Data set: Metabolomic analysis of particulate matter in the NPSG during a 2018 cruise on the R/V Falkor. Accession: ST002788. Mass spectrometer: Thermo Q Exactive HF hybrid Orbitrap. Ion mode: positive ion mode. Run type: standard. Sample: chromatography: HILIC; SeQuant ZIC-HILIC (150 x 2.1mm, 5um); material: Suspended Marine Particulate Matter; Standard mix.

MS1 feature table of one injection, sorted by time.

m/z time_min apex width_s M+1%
142.123 15.11 4.0e4 6 -
116.988 15.12 1.7e5 88 -
133.097 15.12 5.5e4 22 -
71.030 15.12 3.7e4 17 -
228.123 15.12 3.5e4 36 -
191.957 15.12 3.3e4 23 -
141.005 15.14 2.1e5 333 -
244.024 15.14 1.3e5 12 -
271.008 15.14 1.0e5 305 -
84.045 15.14 3.8e4 7 -
195.974 15.14 3.5e4 35 -
151.035 15.14 3.3e4 21 -
255.097 15.15 1.0e5 25 -
367.094 15.15 5.1e4 115 -
180.102 15.15 4.1e4 62 -
171.138 15.15 4.0e4 17 -
196.961 15.17 3.3e4 8 -
95.050 15.20 1.0e5 9 -
218.003 15.20 6.0e4 152 -
146.081 15.20 4.0e4 71 -
112.084 15.20 4.0e4 80 -
198.040 15.20 3.7e4 33 -
269.175 15.20 3.3e4 26 -
156.983 15.21 8.8e4 244 -
142.048 15.21 4.2e4 44 -
168.102 15.21 4.0e4 39 -
136.076 15.21 3.9e4 108 -
258.134 15.21 3.6e4 13 -
123.117 15.23 1.1e5 160 -
201.021 15.23 3.5e4 13 -
168.596 15.24 6.6e4 24 -
352.197 15.24 3.7e4 14 -
244.024 15.26 2.4e5 5 -
73.077 15.26 9.5e4 6 -
85.077 15.26 7.9e4 11 -
128.082 15.26 7.7e4 11 -
112.087 15.26 7.2e4 14 -
105.954 15.26 7.2e4 132 -
105.066 15.26 5.7e4 63 -
131.082 15.26 5.2e4 8 -
80.980 15.26 4.0e4 70 -
100.040 15.26 3.8e4 16 -
138.066 15.26 3.7e4 7 -
117.102 15.26 3.3e4 12 -
83.050 15.28 4.8e4 30 -
136.000 15.28 4.3e4 18 -
185.154 15.28 4.2e4 105 -
222.149 15.28 4.0e4 47 -
225.148 15.28 3.8e4 57 -
245.138 15.28 3.6e4 32 -
216.123 15.28 3.4e4 12 -
101.985 15.29 6.9e4 309 -
167.071 15.29 6.1e4 77 -
111.067 15.29 4.9e4 244 -
350.217 15.29 4.9e4 94 -
502.914 15.29 3.9e4 23 -
122.689 15.29 3.6e4 15 -
299.149 15.29 3.5e4 17 -
99.532 15.31 8.1e4 68 -
178.986 15.31 6.1e4 82 -
95.050 15.32 1.1e5 11 -
153.077 15.32 3.6e4 10 -
84.045 15.34 3.3e4 15 -
220.118 15.37 3.7e4 53 -
178.123 15.37 3.6e4 40 -
123.394 15.37 3.4e4 13 -
126.091 15.38 3.4e4 5 -
102.029 15.38 3.3e4 45 -
157.122 15.40 4.0e4 17 -
115.964 15.41 5.3e4 297 -
247.166 15.43 9.3e4 65 -
97.040 15.43 3.7e4 6 -
408.222 15.43 3.5e4 7 -
246.134 15.43 3.4e4 8 -
172.097 15.44 4.4e4 54 -
163.133 15.44 4.3e4 16 -
320.170 15.44 3.5e4 10 -
273.133 15.44 3.4e4 16 -
143.003 15.46 3.6e4 32 -
496.917 15.46 3.6e4 11 -
289.984 15.46 3.5e4 55 -
156.991 15.47 5.7e4 143 -
259.100 15.47 3.5e4 15 -
83.086 15.49 3.6e4 36 -
143.067 15.50 4.4e4 33 -
96.081 15.50 4.4e4 109 -
244.191 15.50 4.2e4 27 -
167.050 15.50 3.9e4 17 -
173.117 15.50 3.8e4 29 -
171.138 15.50 3.7e4 17 -
241.107 15.52 5.1e4 173 -
142.123 15.52 3.5e4 29 -
226.021 15.55 2.1e5 326 -
106.038 15.55 3.5e4 46 -
97.040 15.56 4.1e4 119 -
123.394 15.56 3.6e4 7 -
122.968 15.61 5.4e4 23 -
95.050 15.63 1.0e5 50 -
73.065 15.63 4.2e4 12 -
146.081 15.63 3.3e4 36 -
269.175 15.66 3.5e4 9 -
84.045 15.66 3.5e4 8 -
193.002 15.69 6.2e4 105 -
171.959 15.69 3.7e4 37 -
180.102 15.70 4.5e4 159 -
192.954 15.70 4.4e4 127 -
122.689 15.70 4.2e4 14 -
415.981 15.70 3.4e4 6 -
202.997 15.72 1.4e5 7 -
139.988 15.72 7.9e4 87 -
85.077 15.72 5.2e4 87 -
128.082 15.72 4.4e4 36 -
123.092 15.72 4.3e4 23 -
131.082 15.72 3.6e4 49 -
222.149 15.72 3.4e4 15 -
167.093 15.72 3.3e4 8 -
437.997 15.73 6.7e4 46 -
84.064 15.75 3.7e4 16 -
207.018 15.76 5.6e4 81 -
115.123 15.76 3.9e4 112 -
202.180 15.76 3.7e4 13 -
161.128 15.76 3.7e4 19 -
114.055 15.76 3.5e4 13 -
187.144 15.78 3.6e4 16 -
120.972 15.78 3.6e4 5 -
246.134 15.79 3.6e4 31 -
128.107 15.79 3.5e4 14 -
228.123 15.79 3.4e4 27 -
252.144 15.79 3.3e4 15 -
243.016 15.81 4.4e4 51 -
191.957 15.81 3.8e4 25 -
119.126 15.81 3.7e4 10 -
115.095 15.81 3.7e4 47 -
258.134 15.82 3.7e4 10 -
354.978 15.82 3.4e4 5 -
147.117 15.85 3.7e4 36 -
172.152 15.87 3.9e4 18 -
169.134 15.87 3.5e4 43 -
648.886 15.87 3.4e4 11 -
85.065 15.90 4.2e4 22 -
196.961 15.90 3.4e4 15 -
328.978 15.91 4.2e4 39 -
277.110 15.93 2.2e5 19 -
117.055 15.93 6.2e4 23 -
157.122 15.93 3.7e4 26 -
171.066 15.94 2.2e5 20 -
225.148 15.94 3.8e4 61 -
139.059 15.94 3.7e4 12 -
184.029 15.96 1.0e5 233 -
228.069 15.96 3.7e4 41 -
496.918 15.96 3.4e4 5 -
73.077 16.00 4.6e4 29 -
154.948 16.02 4.4e4 24 -
220.118 16.02 3.7e4 25 -
502.915 16.03 3.8e4 26 -
123.394 16.03 3.4e4 6 -
167.143 16.03 3.3e4 14 -
120.973 16.05 3.4e4 12 -
177.091 16.11 4.2e4 42 -
147.117 16.11 3.9e4 10 -
64.016 16.11 3.7e4 51 -
415.982 16.11 3.5e4 23 -
122.689 16.11 3.5e4 6 -
190.956 16.16 1.2e5 287 -
269.175 16.16 3.7e4 31 -
171.959 16.16 3.7e4 18 -
228.019 16.16 3.4e4 9 -
251.128 16.16 3.4e4 5 -
152.082 16.17 4.7e4 97 -
222.149 16.17 3.4e4 8 -
191.957 16.19 3.7e4 29 -
187.144 16.20 3.5e4 13 -
126.103 16.22 3.4e4 13 -
168.102 16.23 3.6e4 78 -
116.953 16.25 3.3e4 10 -
172.133 16.26 4.6e4 435 -
227.018 16.28 2.2e5 364 -
85.040 16.28 3.3e4 13 -
398.968 16.29 4.6e4 108 -
234.185 16.29 3.6e4 9 -
500.949 16.29 3.5e4 36 -
212.938 16.31 3.9e4 47 -
136.076 16.31 3.8e4 47 -
217.006 16.32 6.7e4 75 -
302.160 16.32 3.4e4 19 -
228.123 16.34 3.7e4 8 -
270.011 16.35 1.0e5 312 -
284.988 16.35 5.9e4 257 -
137.056 16.35 5.1e4 110 -
160.097 16.35 4.7e4 160 -
73.065 16.35 4.0e4 33 -
354.978 16.35 3.9e4 23 -
129.066 16.35 3.8e4 11 -
84.045 16.35 3.5e4 18 -
320.170 16.35 3.5e4 9 -
178.123 16.35 3.4e4 15 -
173.992 16.37 1.2e5 343 -
95.050 16.37 1.1e5 11 -
196.961 16.37 4.3e4 29 -
123.092 16.37 4.0e4 15 -
